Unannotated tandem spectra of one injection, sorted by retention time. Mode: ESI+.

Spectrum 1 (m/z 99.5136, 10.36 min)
97.011  100%
88.005  43%
79.006  21%
98.008  19%

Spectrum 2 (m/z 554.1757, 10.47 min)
371.102  100%
223.062  61%
225.043  46%
355.070  43%
299.061  37%
285.008  23%
373.100  21%
372.100  21%
356.075  17%
281.050  16%
297.082  15%
266.997  14%
207.033  12%
224.064  8%
359.028  7%
283.036  7%
298.090  7%
282.054  7%

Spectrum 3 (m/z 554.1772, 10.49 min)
371.102  100%
223.064  74%
355.071  59%
299.061  40%
225.044  34%
372.100  33%
281.050  21%
285.010  19%
373.093  19%
297.084  18%
300.059  16%
207.031  14%
267.008  12%
301.059  10%
356.073  10%
224.063  9%
226.047  9%
283.036  9%

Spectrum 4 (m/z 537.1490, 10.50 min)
371.102  100%
355.070  90%
223.064  75%
225.043  48%
356.071  33%
299.062  31%
285.011  30%
372.100  28%
266.996  27%
207.033  20%
297.086  18%
373.094  17%
224.064  14%
357.065  14%
300.066  13%
281.051  11%
286.006  9%
227.019  9%

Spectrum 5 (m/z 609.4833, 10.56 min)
327.225  100%
328.230  22%
606.450  10%
184.072  7%
607.444  4%

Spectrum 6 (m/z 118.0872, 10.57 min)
118.088  100%
76.936  13%
94.945  10%

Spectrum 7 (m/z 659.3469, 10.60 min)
659.346  100%
366.140  69%
186.076  62%
204.087  40%
279.000  40%
367.144  28%
126.055  21%
554.510  21%
282.281  17%
138.058  16%
144.065  15%
657.494  15%
657.370  14%
381.040  13%
220.995  13%
297.008  13%
383.030  13%
282.995  10%

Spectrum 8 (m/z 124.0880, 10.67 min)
124.087  100%
116.965  4%
115.959  4%

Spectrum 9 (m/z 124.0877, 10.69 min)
124.088  100%
115.966  9%
108.056  4%
100.957  3%
122.024  3%
116.973  3%
83.063  2%

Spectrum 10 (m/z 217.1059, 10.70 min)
217.102  100%
135.929  33%
174.956  30%
133.931  24%
153.941  19%
203.144  15%
133.968  13%
92.904  10%
116.971  10%
176.956  5%

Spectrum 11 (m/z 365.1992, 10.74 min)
365.198  100%
174.992  19%
189.007  15%
167.010  13%
213.042  12%
363.189  12%
322.142  10%
184.989  8%
324.154  8%
327.830  7%
237.110  7%
212.986  7%
363.282  7%
224.931  6%
205.031  6%
245.034  6%
153.022  6%
191.008  6%

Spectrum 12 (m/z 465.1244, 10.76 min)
341.307  100%
183.042  96%
429.104  54%
447.104  40%
461.094  37%
431.099  34%
449.299  33%
463.370  31%
404.206  28%
449.106  24%
365.205  24%
445.360  24%
465.120  23%
463.271  23%
462.133  22%
201.053  18%
421.355  17%
462.202  17%

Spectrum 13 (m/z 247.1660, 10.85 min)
124.088  100%
247.170  20%
142.958  17%
166.984  15%
110.115  12%
210.979  12%
118.975  11%
244.107  11%
177.974  10%
203.136  10%
187.049  8%
164.902  8%
204.970  7%
124.925  7%
217.876  5%

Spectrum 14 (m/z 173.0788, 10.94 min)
173.081  100%
130.059  16%
133.932  14%
112.953  9%
130.933  8%
155.966  8%

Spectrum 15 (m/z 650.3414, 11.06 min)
650.339  100%
366.144  46%
186.075  36%
204.087  25%
264.273  21%
367.139  13%
422.068  12%
647.443  12%
321.010  11%
278.999  10%
282.275  10%
138.056  10%
144.066  10%
159.990  10%
260.009  10%
252.272  9%
518.500  9%
424.070  9%

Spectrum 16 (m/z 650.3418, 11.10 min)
650.344  100%
366.132  38%
264.267  18%
204.086  13%
186.075  12%
200.992  12%
647.458  10%
367.146  8%
648.471  8%
647.426  8%
367.108  7%
383.040  7%
422.070  7%
279.003  6%
302.020  6%
260.052  6%
648.344  6%
236.989  5%

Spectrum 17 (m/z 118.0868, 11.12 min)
118.087  100%
115.963  5%

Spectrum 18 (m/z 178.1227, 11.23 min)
178.120  100%
135.926  35%
161.986  12%
120.054  9%
119.051  9%
136.932  9%
137.084  9%
96.909  4%

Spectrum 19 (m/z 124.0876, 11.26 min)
124.087  100%
116.972  1%

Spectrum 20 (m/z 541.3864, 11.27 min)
541.386  100%
539.377  12%
262.154  9%
301.288  5%
300.298  5%
303.228  4%
363.859  4%
527.454  4%
525.395  3%
193.070  3%
163.066  3%
184.072  3%
465.114  3%
126.065  3%
379.994  3%
526.390  3%
538.396  3%
166.031  3%

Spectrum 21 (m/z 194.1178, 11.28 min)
194.116  100%
135.044  57%
136.047  14%

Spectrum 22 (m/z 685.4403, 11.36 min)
685.438  100%
683.447  5%
332.271  4%
286.254  4%
458.791  4%
229.178  4%
365.245  4%
376.833  4%
680.483  4%
251.265  4%
665.461  4%
315.076  3%
437.245  3%
496.260  3%
158.997  3%
682.522  3%
317.004  3%
334.126  3%

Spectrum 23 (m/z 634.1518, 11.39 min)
634.154  100%
224.064  19%
301.060  12%
374.096  12%
373.100  11%
223.063  10%
226.050  9%
225.058  8%
300.063  8%
356.072  7%
358.072  6%
145.103  5%
299.064  5%
282.057  5%
269.004  5%
287.009  5%
270.978  4%
267.001  4%

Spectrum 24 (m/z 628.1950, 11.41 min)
371.101  100%
355.068  49%
223.065  48%
299.063  34%
373.099  24%
445.120  23%
372.103  22%
225.046  17%
297.081  16%
446.125  14%
224.067  13%
266.999  13%
285.009  12%
356.073  12%
359.032  11%
447.120  11%
281.049  10%
429.093  10%

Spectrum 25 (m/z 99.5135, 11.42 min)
88.005  100%
97.010  96%
98.004  76%
84.002  65%
78.999  54%
96.013  52%
92.950  39%

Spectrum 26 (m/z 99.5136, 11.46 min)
88.006  100%
97.012  92%
79.001  27%

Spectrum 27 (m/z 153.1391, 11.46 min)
153.139  100%
115.965  6%

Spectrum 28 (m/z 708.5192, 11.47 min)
708.509  100%
663.452  75%
184.074  67%
705.583  60%
355.267  57%
495.261  53%
706.553  48%
551.323  47%
608.388  42%
705.435  28%
664.446  23%
356.229  21%
705.481  21%
439.204  20%
496.267  20%
191.096  17%
665.478  17%
706.602  16%

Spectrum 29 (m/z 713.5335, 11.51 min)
713.539  100%
710.516  19%
711.510  17%
560.883  13%
345.275  11%
338.983  11%
711.452  11%
666.467  10%
188.091  9%
665.462  9%
414.852  9%
544.424  9%
373.275  8%
260.096  8%
282.997  8%
314.175  8%
493.135  8%
240.106  7%

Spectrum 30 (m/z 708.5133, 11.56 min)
708.516  100%
663.465  54%
495.266  49%
184.072  48%
607.391  26%
551.331  24%
705.585  23%
552.331  19%
664.456  17%
383.143  16%
608.397  15%
496.266  14%
706.512  13%
706.580  12%
705.482  11%
260.957  8%
307.233  8%
439.199  8%

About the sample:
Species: Mus musculus
Mass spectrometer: maXis
Sample: strain: C57Bl/6; genotype: wild type; method: reverse phase C18, ESI positive, maXis Impact HD; time: 11 months; antibiotics: none; extract: ethanol-water (9:1); material: feces; health: NASH, obesity, HCC; treatment: high-fat diet
Dataset: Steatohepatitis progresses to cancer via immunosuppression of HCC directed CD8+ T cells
